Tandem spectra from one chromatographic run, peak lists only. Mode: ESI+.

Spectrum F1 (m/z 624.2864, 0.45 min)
- Major (>10%): 120.079, 166.085, 540.006, 622.028
- Minor (<10%): 97.027, 113.058, 121.083, 143.069, 167.087, 185.080, 203.090, 393.969, 415.971, 455.985, 475.993, 477.988, 541.006, 558.016

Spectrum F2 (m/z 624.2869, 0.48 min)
- Major (>10%): 120.079, 166.085, 622.029
- Minor (<10%): 113.058, 143.069, 167.087, 185.079, 203.089, 331.953, 393.971, 413.977, 415.972, 455.988, 475.991, 477.989, 540.006, 541.006, 558.018

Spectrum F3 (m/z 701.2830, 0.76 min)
- Major (>10%): 701.285
- Minor (<10%): 644.008, 645.010, 683.272

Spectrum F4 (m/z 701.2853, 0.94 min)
- Major (>10%): 701.286
- Minor (<10%): 423.137, 481.190, 521.228, 644.009

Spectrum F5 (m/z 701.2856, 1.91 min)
- Major (>10%): 644.020, 701.285
- Minor (<10%): 226.953

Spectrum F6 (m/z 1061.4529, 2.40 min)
- Major (>10%): 143.069, 161.080, 185.079, 203.090, 221.100, 279.142, 383.153, 441.196
- Minor (<10%): 85.027, 101.057, 113.060, 119.073, 127.036, 155.069, 222.105, 243.121, 261.132, 280.145

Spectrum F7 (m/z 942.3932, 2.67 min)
- Major (>10%): 113.058, 143.068, 185.080, 203.089, 204.092, 221.100, 279.143
- Minor (<10%): 85.026, 97.027, 119.067, 145.049, 186.082, 222.102, 383.155, 441.193

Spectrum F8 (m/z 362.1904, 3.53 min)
- Major (>10%): 89.059, 133.086, 206.116, 207.119, 218.115, 235.143, 362.190
- Minor (<10%): 121.064, 166.086, 180.103, 191.104, 192.100, 236.143, 237.994

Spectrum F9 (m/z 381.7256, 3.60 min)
- Major (>10%): 89.059, 186.104, 197.083, 244.106, 256.106, 258.135, 259.131, 365.128

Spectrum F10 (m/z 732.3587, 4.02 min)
- Major (>10%): 343.165, 344.166, 345.181, 371.158, 481.189, 482.193, 483.194, 484.200, 605.260, 606.255, 607.275, 608.280, 732.357
- Minor (<10%): 317.110, 438.205, 470.264, 563.296, 730.342

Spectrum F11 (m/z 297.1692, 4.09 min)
- Major (>10%): 83.085, 96.079, 110.059, 124.074, 125.081, 126.090, 136.074, 164.068, 211.121, 212.128, 225.137, 226.142, 269.128, 270.135, 271.141, 283.143, 285.159, 286.163

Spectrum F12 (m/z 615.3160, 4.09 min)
- Major (>10%): 202.082, 325.151, 365.147, 366.153, 367.161, 490.231, 491.238, 492.243, 613.298, 615.315
- Minor (<10%): 148.071, 190.082, 313.152, 315.167, 327.166, 344.172, 493.251, 593.333

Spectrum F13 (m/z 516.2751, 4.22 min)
- Major (>10%): 396.324, 516.276
- Minor (<10%): 110.071, 145.103, 166.083, 397.329, 418.306

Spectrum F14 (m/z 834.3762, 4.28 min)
- Major (>10%): 180.100, 181.103, 305.184, 530.194
- Minor (<10%): 289.154, 306.189, 531.200, 593.344, 831.397

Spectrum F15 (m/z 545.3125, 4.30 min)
- Major (>10%): 271.143, 297.158, 298.166, 420.226, 421.234, 422.240, 545.309
- Minor (<10%): 255.145, 272.146, 296.147, 299.168, 383.671, 405.204, 406.214, 407.217, 418.209, 419.219, 423.239

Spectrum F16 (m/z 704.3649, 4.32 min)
- Major (>10%): 180.101, 454.192, 455.203, 456.206, 507.262, 508.255, 579.279, 580.286, 581.290, 704.363
- Minor (<10%): 245.122, 437.165, 438.173, 537.271, 538.271, 582.293, 644.011, 702.371

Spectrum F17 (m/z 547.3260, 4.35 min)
- Major (>10%): 272.150, 297.157, 298.166, 299.170, 422.242, 423.247, 547.327
- Minor (<10%): 126.089, 225.138, 239.152, 271.143, 273.153, 300.171, 404.232, 420.227, 421.233, 424.252, 545.305

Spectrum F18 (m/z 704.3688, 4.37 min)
- Major (>10%): 180.101, 181.101, 229.150, 277.116, 289.118, 301.152, 343.159, 343.208, 400.222, 429.159, 581.293, 582.308, 641.273, 644.015, 704.365

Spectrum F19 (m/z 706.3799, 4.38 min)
- Major (>10%): 581.299, 706.383
- Minor (<10%): 180.100, 277.116, 289.118, 343.151, 400.221, 418.232, 439.189, 456.216, 507.247, 564.273, 582.308, 591.316, 644.004, 704.358

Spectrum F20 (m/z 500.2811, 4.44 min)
- Major (>10%): 345.143, 380.331, 381.334, 500.280
- Minor (<10%): 120.076, 177.055, 180.100, 209.130, 243.148, 321.097, 363.156, 382.335, 455.092

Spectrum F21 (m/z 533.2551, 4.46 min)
- Major (>10%): 142.938, 409.178, 410.184, 533.257
- Minor (<10%): 126.093, 411.193, 414.200, 443.131, 531.330

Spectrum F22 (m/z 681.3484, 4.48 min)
- Major (>10%): 166.084, 192.100, 193.104, 194.116, 204.100, 208.096, 220.096, 264.085, 266.101, 301.154, 302.155, 317.185, 327.167, 343.164, 344.168, 389.173, 391.184, 556.263

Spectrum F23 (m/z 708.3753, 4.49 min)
- Major (>10%): 458.208, 459.212, 460.217, 511.269, 583.289, 584.300, 585.306, 586.308, 706.362, 708.376
- Minor (<10%): 293.126, 386.182, 398.181, 399.191, 465.268, 524.279, 525.279, 582.280

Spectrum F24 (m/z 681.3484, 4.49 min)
- Major (>10%): 192.100, 193.102, 194.115, 204.102, 220.095, 264.086, 266.100, 301.153, 302.156, 303.168, 317.184, 327.167, 343.163, 344.172, 389.169, 391.182, 554.246, 556.262

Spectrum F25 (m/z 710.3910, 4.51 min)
- Major (>10%): 293.127, 458.208, 459.212, 460.223, 584.299, 585.308, 586.308, 707.365, 708.376, 710.389
- Minor (<10%): 386.187, 398.186, 465.265, 511.267, 512.266, 524.277, 525.283, 583.290

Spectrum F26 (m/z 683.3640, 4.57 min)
- Major (>10%): 192.100, 194.116, 204.101, 220.096, 266.101, 267.105, 303.169, 319.199, 391.185
- Minor (<10%): 126.090, 166.085, 248.092, 293.183, 304.174, 344.169, 389.166, 470.262, 494.262

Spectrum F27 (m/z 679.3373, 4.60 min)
- Major (>10%): 166.085, 192.100, 193.104, 194.116, 204.100, 220.096, 264.086, 266.100, 301.156, 303.169, 317.185, 319.202, 343.163, 389.168, 391.186, 494.261
- Minor (<10%): 267.106, 492.247

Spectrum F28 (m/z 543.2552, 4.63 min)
- Major (>10%): 481.218, 482.223, 483.235, 541.240, 543.258
- Minor (<10%): 120.078, 166.084, 420.230, 421.236, 437.226, 463.220, 484.244, 523.238, 523.301

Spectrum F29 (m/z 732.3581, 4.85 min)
- Major (>10%): 317.113, 318.116, 440.180, 468.175
- Minor (<10%): 180.098, 273.121, 289.152, 299.101, 319.115, 329.147, 441.186, 469.181, 470.263, 482.191, 605.271, 606.268, 607.270, 608.274

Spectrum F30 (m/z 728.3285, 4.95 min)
- Major (>10%): 287.137, 317.111, 394.174, 418.180, 420.232, 438.167, 440.183, 464.211, 485.214, 529.209, 530.217, 601.229, 602.238, 603.244, 604.250, 726.319, 728.325
- Minor (<10%): 439.166

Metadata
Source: Homo sapiens
Acquired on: maXis
Preparation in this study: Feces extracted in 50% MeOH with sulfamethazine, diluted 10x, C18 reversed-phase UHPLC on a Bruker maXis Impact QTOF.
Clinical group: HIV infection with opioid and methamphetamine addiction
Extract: 50% methanol
Treatment: no buffer
Method: C18 RP-UHPLC, Bruker maXis Impact
Material: feces
Project: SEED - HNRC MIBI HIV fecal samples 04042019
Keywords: CMI, SEED, HIV, fecal, Human
